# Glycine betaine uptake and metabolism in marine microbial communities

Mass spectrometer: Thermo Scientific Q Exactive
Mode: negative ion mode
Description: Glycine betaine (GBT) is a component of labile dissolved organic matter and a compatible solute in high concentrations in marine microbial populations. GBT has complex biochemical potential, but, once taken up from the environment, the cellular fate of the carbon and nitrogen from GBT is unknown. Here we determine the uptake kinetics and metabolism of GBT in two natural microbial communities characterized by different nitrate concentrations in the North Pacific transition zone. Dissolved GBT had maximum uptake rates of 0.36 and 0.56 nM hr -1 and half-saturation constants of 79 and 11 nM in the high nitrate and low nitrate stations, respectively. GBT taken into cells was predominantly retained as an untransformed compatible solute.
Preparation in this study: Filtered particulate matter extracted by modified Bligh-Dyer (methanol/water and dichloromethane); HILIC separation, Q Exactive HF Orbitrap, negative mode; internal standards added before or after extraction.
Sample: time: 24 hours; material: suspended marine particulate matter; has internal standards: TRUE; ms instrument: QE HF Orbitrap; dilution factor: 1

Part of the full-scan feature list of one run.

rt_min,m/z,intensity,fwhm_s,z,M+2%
8.70,60.974,1.1e5,8,-,-
8.72,61.002,6.4e5,4,-,-
8.72,131.035,4.4e5,8,-,-
8.72,171.067,4.1e5,7,-,-
8.72,130.040,3.9e5,6,-,-
8.72,157.051,3.6e5,8,-,-
8.72,134.035,3.3e5,17,-,-
8.72,208.934,3.3e5,24,-,-
8.72,133.051,3.2e5,7,-,-
8.72,186.078,3.1e5,5,-,-
8.72,159.067,2.8e5,8,-,-
8.72,118.040,2.7e5,9,-,-
8.72,122.035,2.4e5,8,-,-
8.72,96.921,2.3e5,70,-,-
8.72,107.024,2.3e5,11,-,-
8.72,110.035,2.2e5,28,-,-
8.72,175.062,2.0e5,22,-,-
8.72,146.071,1.3e5,15,-,-
8.72,187.062,1.1e5,9,-,-
8.72,196.064,8.7e4,45,-,-
8.72,201.078,8.0e4,10,-,-
8.72,378.967,7.4e4,5,-,-
8.73,189.016,4.1e5,12,-,-
8.73,186.018,2.5e5,13,-,-
8.73,60.980,1.8e5,17,-,-
8.73,133.015,1.4e5,12,-,-
8.73,232.925,1.0e5,21,-,-
8.73,306.931,8.8e4,6,-,-
8.73,376.970,8.8e4,5,-,-
8.73,342.895,8.4e4,9,-,-
8.75,191.013,1.5e5,10,-,-
8.75,137.940,8.8e4,23,-,-
8.75,199.170,8.2e4,36,-,-
8.75,169.098,8.0e4,8,-,-
8.77,136.012,1.7e5,12,-,-
8.77,210.931,1.3e5,28,-,-
8.77,115.039,8.7e4,16,-,-
8.78,61.036,2.0e5,26,-,-
8.80,60.957,2.3e5,20,-,-
8.80,268.801,1.1e5,14,-,-
8.80,92.049,9.9e4,16,-,-
8.80,157.012,6.6e4,11,-,-
8.83,147.067,2.2e5,7,-,-
8.83,148.863,1.5e5,24,-,-
8.83,125.035,1.2e5,18,-,-
8.83,156.043,1.2e5,10,-,-
8.83,119.024,7.1e4,6,-,-
8.84,60.984,6.4e5,13,-,-
8.84,65.013,2.3e5,6,-,-
8.84,111.019,1.1e5,15,-,-
8.84,138.066,9.7e4,22,-,-
8.84,89.023,8.8e4,13,-,-
8.86,94.956,6.4e4,6,-,-
8.88,61.027,1.8e5,21,-,-
8.88,210.059,8.9e4,14,-,-
8.89,61.005,1.6e5,12,-,-
8.89,177.860,7.0e4,6,-,-
8.91,95.979,1.1e5,22,-,-
8.91,201.113,7.9e4,16,-,-
8.92,61.017,3.2e5,6,-,-
8.92,227.997,1.0e5,19,-,-
8.94,60.980,2.7e5,7,-,-
8.95,126.903,1.4e5,34,-,-
8.97,145.051,5.7e5,9,-,-
8.97,118.040,2.7e5,4,-,-
8.97,162.067,1.6e5,24,-,-
8.97,137.035,9.7e4,18,-,-
8.98,103.998,7.1e4,25,-,-
9.00,87.019,6.3e4,12,-,-
9.00,138.859,6.0e4,39,-,-
9.02,61.001,5.6e5,8,-,-
9.02,65.997,1.3e5,15,-,-
9.02,208.061,5.8e4,11,-,-
9.03,156.997,1.2e5,27,-,-
9.03,180.859,1.0e5,24,-,-
9.03,92.050,8.1e4,7,-,-
9.05,157.012,6.9e4,6,-,-
9.06,130.040,3.5e5,4,-,-
9.06,246.057,2.8e5,73,-,-
9.06,289.070,2.1e5,14,-,-
9.06,144.056,1.2e5,24,-,-
9.06,172.062,1.2e5,13,-,-
9.06,213.089,1.1e5,11,-,-
9.06,133.040,7.4e4,7,-,-
9.10,128.034,5.4e4,29,-,-
9.11,146.072,8.3e4,10,-,-
9.13,248.054,1.8e5,49,-,-
9.14,159.067,1.7e5,8,-,-
9.14,162.842,1.5e5,8,-,-
9.16,173.082,1.1e5,25,-,-
9.16,125.035,8.3e4,15,-,-
9.16,270.112,7.5e4,11,-,-
9.16,152.995,6.9e4,11,-,-
9.17,284.268,5.9e4,5,-,-
9.17,210.059,5.1e4,4,-,-
9.19,61.027,1.3e5,30,-,-
9.19,172.028,6.1e4,15,-,-
9.21,111.055,5.8e4,17,-,-
9.22,99.969,8.5e4,14,-,-
9.29,60.983,5.2e5,12,-,-
9.29,188.092,1.0e5,17,-,-
9.29,159.905,4.9e4,6,-,-
9.30,112.998,2.4e5,105,-,-
9.30,66.009,1.6e5,12,-,-
9.30,111.019,1.0e5,21,-,-
9.30,202.073,7.4e4,11,-,-
9.30,161.083,7.3e4,12,-,-
9.30,165.078,6.5e4,10,-,-
9.30,133.040,5.8e4,7,-,-
9.30,113.923,5.5e4,22,-,-
9.30,88.039,4.1e4,7,-,-
9.30,169.051,3.8e4,9,-,-
9.32,250.977,6.5e4,17,-,-
9.33,60.983,4.7e5,6,-,-
9.33,197.808,1.6e5,9,-,-
9.33,305.977,3.4e4,7,-,-
9.35,412.148,1.2e5,12,-,-
9.35,127.076,1.0e5,8,-,-
9.35,286.880,6.7e4,22,-,-
9.35,124.121,5.8e4,13,-,-
9.35,100.970,4.2e4,11,-,-
9.36,116.024,1.1e5,9,-,-
9.36,149.046,7.5e4,17,-,-
9.36,61.010,4.9e4,6,-,-
9.36,330.482,4.6e4,8,-,-
9.36,136.880,3.5e4,8,-,-
9.38,61.001,3.7e5,7,-,-
9.38,96.961,9.8e4,7,-,-
9.38,125.945,9.5e4,21,-,-
9.38,356.984,6.7e4,8,-,-
9.38,125.899,3.8e4,10,-,-
9.39,110.925,5.0e5,55,-,-
9.39,89.969,2.0e5,20,-,-
9.39,71.013,7.8e4,24,-,-
9.39,213.073,5.1e4,15,-,-
9.39,460.994,4.2e4,12,-,-
9.39,127.942,3.7e4,7,-,-
9.39,193.050,3.0e4,6,-,-
9.41,142.972,3.3e5,19,-,-
9.41,144.969,1.2e5,14,-,-
9.42,140.975,3.8e5,19,-,-
9.42,74.939,2.4e5,25,-,-
9.42,303.980,7.3e4,20,-,-
9.42,462.990,5.8e4,11,-,-
9.42,464.987,4.7e4,7,-,-
9.44,87.972,2.6e5,17,-,-
9.44,329.483,5.4e4,13,-,-
9.46,193.979,3.1e5,17,-,-
9.46,197.973,2.0e5,19,-,-
9.46,112.985,1.9e5,58,-,-
9.46,187.097,1.9e5,12,-,-
9.46,328.485,7.6e4,6,-,-
9.46,246.983,6.4e4,14,-,-
9.46,146.054,3.1e4,7,-,-
9.47,195.976,3.8e5,19,-,-
9.47,114.919,1.5e5,30,-,-
9.47,301.983,1.3e5,6,-,-
9.47,96.976,1.1e5,27,-,-
9.47,199.970,5.1e4,10,-,-
9.47,250.049,5.1e4,8,-,-
9.47,108.919,5.0e4,15,-,-
9.47,157.012,4.2e4,9,-,-
9.49,123.948,8.4e4,23,-,-
9.50,244.083,5.3e5,12,-,-
9.50,61.001,3.3e5,4,-,-
9.52,112.922,3.7e5,40,-,-
9.52,107.043,2.4e5,17,-,-
9.52,90.009,2.1e5,6,-,-
9.52,126.903,1.8e5,17,-,-
9.53,61.998,7.6e4,12,-,-
9.55,93.008,1.4e5,7,-,-
9.55,227.999,9.3e4,7,-,-
9.55,94.956,9.1e4,11,-,-
9.56,134.864,6.7e5,84,-,-
9.56,60.967,5.9e5,7,-,-
9.56,92.959,2.4e5,15,-,-
9.56,159.067,1.7e5,7,-,-
9.56,172.007,6.5e4,7,-,-
9.58,144.869,5.1e5,59,-,-
9.58,146.866,5.0e5,11,-,-
9.58,148.863,1.7e5,11,-,-
9.58,245.086,1.1e5,9,-,-
9.58,144.056,1.1e5,7,-,-
9.58,286.913,8.2e4,6,-,-
9.58,146.035,6.0e4,7,-,-
9.60,154.017,6.1e5,12,-,-
9.60,137.891,9.3e4,8,-,-
9.60,284.268,8.2e4,6,-,-
9.60,152.883,8.1e4,6,-,-
9.61,208.934,2.6e5,7,-,-
9.61,159.905,2.1e5,6,-,-
9.61,61.027,1.4e5,17,-,-
9.61,210.931,1.4e5,3,-,-
9.61,114.055,9.5e4,6,-,-
9.61,146.072,7.5e4,9,-,-
9.63,184.007,4.4e5,73,-,-
9.63,162.842,1.6e5,8,-,-
9.63,199.170,1.4e5,13,-,-
9.63,74.961,1.1e5,7,-,-
9.63,100.003,1.1e5,12,-,-
9.63,166.835,6.6e4,7,-,-
9.64,61.017,4.5e5,16,-,-
9.64,60.980,4.5e5,8,-,-
9.64,61.004,3.5e5,11,-,-
9.64,135.894,2.4e5,10,-,-
9.64,170.833,1.3e5,8,-,-
9.64,99.019,1.3e5,19,-,-
9.64,111.055,1.2e5,12,-,-
9.64,173.828,1.2e5,8,-,-
9.64,164.839,1.2e5,8,-,-
9.64,132.899,9.7e4,8,-,-
9.66,171.831,4.9e5,6,-,-
9.67,60.978,2.0e5,9,-,-
9.69,125.899,2.0e5,46,-,-
9.69,141.001,1.3e5,5,-,-
9.71,123.901,3.8e5,61,-,-
9.71,167.013,3.6e5,17,-,-
9.71,61.036,3.4e5,14,-,-
9.71,346.872,2.2e5,41,-,-
9.71,72.992,1.1e5,17,-,-
9.72,132.056,6.4e5,16,-,-
9.72,61.027,2.5e5,13,-,-
9.72,61.998,1.6e5,7,-,-
9.72,82.029,1.6e5,6,-,-
9.72,78.918,1.3e5,15,-,-
9.72,96.976,1.1e5,7,-,-
9.72,129.055,1.1e5,8,-,-
9.74,145.051,5.1e5,7,-,-
9.74,122.035,2.2e5,21,-,-
9.74,105.045,2.0e5,5,-,-
9.74,348.870,1.5e5,42,-,-
9.74,101.034,9.4e4,6,-,-
9.75,81.045,1.8e5,12,-,-
9.75,107.024,9.6e4,7,-,-
9.78,129.091,1.6e5,90,-,-
9.80,143.107,2.4e5,29,-,-
9.80,238.949,1.4e5,9,-,-
9.81,114.935,2.3e5,17,-,-
9.81,61.009,1.6e5,19,-,-
9.83,335.050,2.8e5,8,-,-
9.83,88.003,2.2e5,32,-,-
9.83,115.039,1.9e5,48,-,-
9.83,136.050,1.4e5,4,-,-
9.83,166.013,1.1e5,8,-,-
9.85,60.870,6.7e5,10,-,-
9.85,61.027,3.1e5,13,-,-
9.85,60.975,2.2e5,32,-,-
9.85,183.016,2.2e5,11,-,-
9.88,293.176,1.7e5,11,-,-
9.88,166.036,1.3e5,12,-,-
9.88,156.942,1.2e5,13,-,-
9.89,166.054,5.7e5,69,-,-
9.89,275.063,1.5e5,9,-,-
9.91,289.070,4.3e5,8,-,-
9.91,291.067,1.4e5,9,-,-
9.91,315.056,1.3e5,12,-,-
9.93,275.076,2.3e5,12,-,-
9.93,157.011,1.4e5,8,-,-
9.94,129.018,4.3e5,12,-,-
9.94,249.970,1.9e5,56,-,-
9.96,254.097,3.4e5,11,-,-
9.97,85.028,2.3e5,18,-,-
9.97,177.078,1.3e5,7,-,-
9.99,87.044,3.6e5,69,-,-
9.99,167.013,1.4e5,10,-,-
10.00,227.998,1.8e5,6,-,-
10.00,61.010,1.5e5,8,-,-
10.02,214.080,1.4e5,38,-,-
10.03,61.027,2.3e5,8,-,-
10.03,116.933,1.7e5,35,-,-
10.05,71.013,6.0e5,15,-,-
10.05,61.003,3.3e5,23,-,-
10.06,101.023,1.5e5,36,-,-
10.06,203.093,1.5e5,8,-,-
10.08,167.057,1.9e5,17,-,-
10.08,100.039,1.1e5,5,-,-
10.08,161.045,9.9e4,12,-,-
10.08,146.035,9.3e4,9,-,-
10.10,210.059,1.8e5,34,-,-
10.10,87.019,1.3e5,35,-,-
10.11,60.870,5.4e5,4,-,-
10.11,115.075,4.2e5,112,-,-
10.11,61.027,3.1e5,16,-,-
10.11,414.164,2.4e5,15,-,-
10.13,131.035,5.3e5,4,-,-
10.13,118.040,4.7e5,17,-,-
10.13,92.024,4.5e5,14,-,-
10.13,186.078,3.4e5,10,-,-
10.13,124.051,2.7e5,16,-,-
10.13,246.930,1.9e5,42,-,-
10.13,110.035,1.8e5,16,-,-
10.13,138.066,1.4e5,12,-,-
10.13,162.959,1.4e5,25,-,-
10.13,171.138,1.3e5,14,-,-
10.13,213.088,1.3e5,11,-,-
10.13,184.062,1.3e5,12,-,-
10.14,194.905,9.7e4,8,-,-
10.17,78.918,1.5e5,6,-,-
10.19,102.055,2.0e5,33,-,-
10.19,122.035,2.0e5,33,-,-
10.19,147.067,2.0e5,48,-,-
10.20,171.067,3.7e5,19,-,-
10.20,189.078,2.0e5,16,-,-
10.23,80.916,1.9e5,104,-,-
10.23,227.997,1.8e5,6,-,-
10.23,199.170,1.2e5,24,-,-
10.23,293.177,1.1e5,10,-,-
10.23,198.956,9.1e4,6,-,-
10.25,114.935,2.7e5,18,-,-
10.25,173.082,2.5e5,17,-,-
10.25,215.074,2.2e5,37,-,-
10.25,80.011,1.9e5,59,-,-
10.25,238.949,1.8e5,45,-,-
10.25,214.081,1.4e5,46,-,-
10.26,256.236,1.1e5,11,-,-
10.28,182.032,3.2e5,13,-,-
10.31,61.017,4.5e5,18,-,-
10.31,88.003,1.3e5,25,-,-
10.31,134.981,7.1e4,9,-,-
10.34,61.017,4.5e5,18,-,-
10.34,189.077,1.8e5,14,-,-
10.34,198.078,1.5e5,10,-,-
10.34,129.003,1.4e5,7,-,-
10.34,164.035,1.4e5,10,-,-
10.35,138.066,1.5e5,21,-,-
10.35,96.056,1.4e5,6,-,-
10.37,227.996,1.8e5,7,-,-
10.37,97.040,1.4e5,31,-,-
10.38,61.003,5.0e5,10,-,-
10.43,60.870,6.7e5,9,-,-
10.44,181.071,3.9e5,13,-,-
10.44,103.998,1.7e5,39,-,-
10.47,82.029,4.0e5,11,-,-
10.47,60.957,3.6e5,54,-,-
10.47,125.899,1.8e5,3,-,-
10.47,289.070,1.8e5,13,-,-
10.49,114.935,2.9e5,16,-,-
10.49,275.075,1.7e5,7,-,-
10.49,96.008,1.6e5,5,-,-
10.50,61.027,3.0e5,7,-,-
10.50,171.138,1.8e5,56,-,-
10.52,61.998,2.9e5,6,-,-
10.52,126.002,2.1e5,16,-,-
10.52,117.018,1.1e5,17,-,-
10.53,116.933,1.6e5,21,-,-
10.53,202.073,9.2e4,8,-,-
10.55,61.017,3.7e5,7,-,-
10.56,60.947,4.4e5,38,-,-
10.56,61.007,2.0e5,19,-,-
10.56,61.010,2.0e5,11,-,-
10.56,177.078,1.1e5,10,-,-
10.58,162.067,1.7e5,36,-,-
10.60,210.059,1.6e5,41,-,-
10.60,130.027,1.4e5,7,-,-
10.61,198.078,1.5e5,8,-,-
10.61,137.035,9.6e4,8,-,-
10.63,161.045,9.5e4,8,-,-
10.64,61.036,3.7e5,59,-,-
10.64,246.930,1.1e5,7,-,-
10.67,65.013,4.3e5,6,-,-
10.67,108.019,1.5e5,11,-,-
10.67,348.870,1.3e5,6,-,-
10.69,227.996,1.9e5,30,-,-
10.69,101.023,1.6e5,20,-,-
10.69,195.051,9.6e4,15,-,-
10.70,339.905,3.3e5,43,-,-
10.70,235.954,1.4e5,15,-,-
10.72,194.905,5.4e5,20,-,-
10.72,174.077,4.4e5,7,-,-
10.72,232.925,4.2e5,9,-,-
10.72,208.934,3.5e5,11,-,-
10.72,210.931,1.4e5,7,-,-
10.72,78.966,1.1e5,6,-,-
10.73,173.957,5.1e5,13,-,-
10.73,114.935,2.5e5,5,-,-
10.73,155.946,2.1e5,12,-,-
10.73,194.940,1.4e5,11,-,-
10.73,293.176,1.3e5,15,-,-
10.75,96.976,4.8e5,21,-,-
10.75,174.954,3.5e5,9,-,-
10.75,103.998,1.3e5,25,-,-
10.75,346.873,1.1e5,6,-,-
10.77,117.928,1.2e5,14,-,-
10.78,237.125,1.8e5,73,-,-
10.78,118.050,1.0e5,5,-,-
10.80,60.967,5.3e5,7,-,-
10.80,171.067,4.7e5,3,-,-
10.80,131.035,4.7e5,18,-,-
10.80,189.077,2.8e5,15,-,-
10.80,186.078,2.6e5,5,-,-
10.80,162.067,2.3e5,21,-,-
10.80,100.003,1.3e5,13,-,-
10.80,125.899,1.2e5,14,-,-
10.81,114.019,2.7e5,13,-,-
10.81,72.008,1.6e5,66,-,-
10.81,147.029,1.5e5,11,-,-
10.83,114.935,2.0e5,8,-,-
10.84,199.170,1.2e5,6,-,-
10.87,134.035,4.1e5,15,-,-
10.87,134.960,3.0e5,21,-,-
